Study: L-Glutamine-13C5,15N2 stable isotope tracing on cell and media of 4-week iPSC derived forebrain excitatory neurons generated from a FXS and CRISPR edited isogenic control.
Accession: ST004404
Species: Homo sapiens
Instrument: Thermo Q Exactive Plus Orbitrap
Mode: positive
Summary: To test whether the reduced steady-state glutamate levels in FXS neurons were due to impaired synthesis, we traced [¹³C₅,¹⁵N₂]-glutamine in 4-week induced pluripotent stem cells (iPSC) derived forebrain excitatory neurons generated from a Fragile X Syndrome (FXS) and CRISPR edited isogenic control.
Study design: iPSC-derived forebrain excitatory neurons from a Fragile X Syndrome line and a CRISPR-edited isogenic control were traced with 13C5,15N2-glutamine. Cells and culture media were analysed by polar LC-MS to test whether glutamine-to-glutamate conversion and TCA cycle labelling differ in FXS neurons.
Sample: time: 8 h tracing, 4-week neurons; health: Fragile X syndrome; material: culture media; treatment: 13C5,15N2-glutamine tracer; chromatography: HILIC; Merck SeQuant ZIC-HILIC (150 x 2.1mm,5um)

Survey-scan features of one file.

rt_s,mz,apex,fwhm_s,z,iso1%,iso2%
68,167.107,3.1e4,42,-,-,-
70,199.217,1.8e5,31,-,-,-
71,296.052,5.2e4,102,-,-,-
71,96.064,3.9e4,19,-,-,-
71,253.191,3.8e4,35,-,-,-
73,110.072,6.9e5,10,-,-,-
73,137.082,4.2e5,6,-,-,-
73,156.077,2.7e5,6,-,-,-
73,117.066,2.4e5,6,-,-,-
73,100.051,2.1e5,76,-,-,-
73,151.097,2.0e5,77,-,-,-
73,167.093,2.0e5,6,-,-,-
73,155.093,1.9e5,6,-,-,-
73,141.077,1.7e5,7,-,-,-
73,99.067,1.7e5,6,-,-,-
73,170.093,1.6e5,6,-,-,-
73,153.077,1.6e5,6,-,-,-
73,102.067,1.4e5,6,-,-,-
73,142.061,1.4e5,6,-,-,-
73,85.040,1.3e5,6,-,-,-
73,87.056,1.3e5,13,-,-,-
73,165.077,1.2e5,6,-,-,-
73,139.098,1.1e5,6,-,-,-
73,181.109,9.8e4,10,-,-,-
73,183.088,9.2e4,12,-,-,-
73,127.062,8.4e4,12,-,-,-
73,116.082,8.2e4,10,-,-,-
73,220.119,6.1e4,13,-,-,-
73,161.082,5.9e4,29,-,-,-
73,180.077,4.6e4,13,-,-,-
73,159.077,4.3e4,18,-,-,-
73,204.124,4.3e4,25,-,-,-
73,171.077,4.2e4,22,-,-,-
73,132.077,3.8e4,44,-,-,-
73,95.025,3.5e4,17,-,-,-
73,162.103,3.2e4,10,-,-,-
73,142.159,2.5e4,13,-,-,-
74,115.076,3.3e4,16,-,-,-
76,340.315,4.0e4,35,-,-,-
76,685.203,2.8e4,13,-,-,-
79,182.191,9.9e4,42,-,-,-
79,164.930,3.6e4,64,-,-,-
79,125.060,3.0e4,19,-,-,-
79,212.085,2.9e4,16,-,-,-
80,107.086,3.3e4,20,-,-,-
80,611.184,2.7e4,9,-,-,-
80,97.065,2.4e4,20,-,-,-
82,166.123,3.0e4,36,-,-,-
82,187.098,2.6e4,7,-,-,-
83,158.165,4.1e4,74,-,-,-
83,234.149,3.8e4,34,-,-,-
83,270.316,3.4e4,19,-,-,-
83,209.190,3.0e4,15,-,-,-
83,174.149,2.9e4,9,-,-,-
83,183.102,2.2e4,10,-,-,-
84,290.269,2.6e4,31,-,-,-
84,272.258,2.2e4,28,-,-,-
86,339.312,1.5e5,68,-,-,-
86,171.138,3.7e4,34,-,-,-
86,283.165,3.6e4,10,-,-,-
86,210.149,3.4e4,16,-,-,-
86,156.991,3.2e4,25,-,-,-
86,150.027,3.0e4,19,-,-,-
86,196.108,2.8e4,20,-,-,-
86,198.185,2.8e4,28,-,-,-
86,265.155,2.5e4,18,-,-,-
86,244.191,2.2e4,9,-,-,-
87,99.075,3.7e4,6,-,-,-
87,94.046,3.3e4,26,-,-,-
89,121.102,2.7e4,18,-,-,-
89,142.948,2.7e4,26,-,-,-
89,314.269,2.5e4,29,-,-,-
89,119.061,2.4e4,23,-,-,-
90,220.119,2.2e4,10,-,-,-
92,306.072,4.2e4,32,-,-,-
92,125.038,3.2e4,18,-,-,-
92,262.144,2.5e4,18,-,-,-
93,180.113,3.8e4,29,-,-,-
93,251.201,2.9e4,25,-,-,-
93,298.274,2.5e4,28,-,-,-
93,264.196,2.4e4,9,-,-,-
93,272.186,2.1e4,25,-,-,-
95,212.184,2.6e4,13,-,-,-
96,850.784,2.6e4,12,-,-,-
98,135.081,3.2e4,36,-,-,-
98,256.059,2.9e4,20,-,-,-
98,172.146,2.4e4,19,-,-,-
98,118.069,2.2e4,10,-,-,-
99,136.048,2.4e4,13,-,-,-
101,252.025,3.7e4,32,-,-,-
101,140.959,2.7e4,22,-,-,-
101,177.128,2.3e4,10,-,-,-
102,209.154,2.7e4,25,-,-,-
103,142.159,2.8e4,22,-,-,-
103,188.107,2.0e4,7,-,-,-
105,105.045,1.1e5,15,-,-,-
105,156.991,3.0e4,10,-,-,-
106,183.088,2.8e4,10,-,-,-
106,228.146,2.4e4,12,-,-,-
108,211.181,2.1e5,44,1,14,-
108,179.126,1.1e5,44,-,-,-
108,133.064,4.2e4,36,-,-,-
108,221.074,4.1e4,32,-,-,-
108,211.108,3.4e4,10,-,-,-
108,394.353,2.7e4,15,-,-,-
109,250.051,3.4e5,7,-,-,-
109,260.072,1.8e5,6,-,-,-
109,185.201,1.1e5,20,-,-,-
109,133.101,4.4e4,35,-,-,-
111,267.174,1.4e5,7,-,-,-
112,339.289,3.0e5,10,-,-,-
112,577.519,2.3e5,9,-,-,-
112,337.274,1.9e5,14,-,-,-
112,361.273,1.8e5,7,-,-,-
112,224.112,1.7e5,10,-,-,-
112,363.289,1.5e5,7,-,-,-
112,140.038,6.3e4,9,-,-,-
114,814.558,6.7e5,9,1,42,26
114,788.545,5.8e5,7,1,43,-
114,762.529,4.8e5,7,1,40,38
114,625.519,4.4e5,7,1,35,-
114,487.297,4.1e5,9,-,-,-
114,629.551,4.1e5,9,1,50,-
114,906.603,3.6e5,7,1,45,-
114,902.575,3.5e5,9,1,36,-
114,887.563,3.5e5,7,1,82,-
114,836.545,2.9e5,7,1,45,-
114,801.553,2.7e5,7,-,-,-
114,219.175,2.2e5,7,-,-,-
114,810.528,2.1e5,7,-,-,-
114,194.085,1.9e5,10,-,-,-
114,599.504,1.9e5,7,-,-,-
114,886.557,1.6e5,7,-,-,-
114,862.558,1.5e5,6,-,-,-
114,860.543,1.3e5,6,-,-,-
114,786.529,1.3e5,7,-,-,-
114,864.574,1.2e5,6,-,-,-
114,885.548,1.1e5,6,-,-,-
114,866.590,1.0e5,6,-,-,-
115,778.574,7.0e5,23,1,53,-
115,790.561,5.5e5,9,1,43,81
115,549.452,5.5e5,10,1,37,-
115,780.589,4.8e5,33,-,-,-
115,269.226,4.6e5,13,-,-,-
115,545.457,4.2e5,10,-,-,-
115,493.389,3.4e5,10,-,-,-
115,73.717,3.3e5,9,-,-,-
115,563.467,3.0e5,10,-,-,-
115,566.551,2.0e5,7,-,-,-
115,748.527,1.8e5,7,-,-,-
115,538.520,1.7e5,6,-,-,-
115,818.568,1.7e5,7,-,-,-
115,601.519,1.5e5,6,-,-,-
116,794.568,8.0e5,20,-,-,-
116,924.269,7.9e5,13,1,91,77
116,796.584,7.8e5,29,-,-,-
116,740.522,4.7e5,13,-,-,-
116,531.441,4.7e5,10,1,49,-
116,686.179,4.0e5,9,1,55,-
116,776.559,3.0e5,11,1,48,-
116,760.199,2.9e5,7,1,68,52
116,755.577,2.8e5,10,-,-,-
116,531.408,2.4e5,7,-,-,-
116,580.494,2.3e5,6,-,-,-
116,566.478,2.2e5,6,-,-,-
116,700.528,2.2e5,6,-,-,-
116,612.163,2.1e5,9,-,-,-
116,537.535,2.0e5,6,-,-,-
116,75.609,2.0e5,6,-,-,-
116,548.540,1.4e5,6,-,-,-
118,223.064,5.4e5,11,-,-,-
118,766.574,5.1e5,20,1,45,-
118,445.120,4.8e5,20,-,-,-
118,716.522,4.7e5,20,1,51,-
118,463.131,4.4e5,11,-,-,-
118,832.584,4.2e5,17,1,69,-
118,728.557,3.6e5,31,-,-,-
118,431.179,3.4e5,9,-,-,-
118,355.070,3.2e5,10,-,-,-
118,466.175,2.0e5,6,-,-,-
118,447.117,1.2e5,6,-,-,-
119,369.351,5.4e5,11,-,-,-
119,794.604,4.6e5,21,-,-,-
119,742.537,4.4e5,13,-,-,-
119,297.082,3.6e5,9,-,-,-
119,87.176,3.0e5,16,-,-,-
119,804.553,2.5e5,9,-,-,-
121,774.600,7.4e5,24,-,-,-
121,386.196,6.4e5,9,-,-,-
121,81.506,6.3e5,16,-,-,-
121,838.630,6.1e5,26,1,64,-
121,428.337,5.2e5,16,-,-,-
121,338.342,4.9e5,9,-,-,-
121,742.574,4.8e5,21,-,-,-
121,295.227,4.7e5,10,-,-,-
121,795.572,4.5e5,11,-,-,-
121,402.191,4.4e5,9,-,-,-
121,87.400,4.3e5,23,-,-,-
121,747.608,4.2e5,30,-,-,-
121,84.397,4.2e5,16,-,-,-
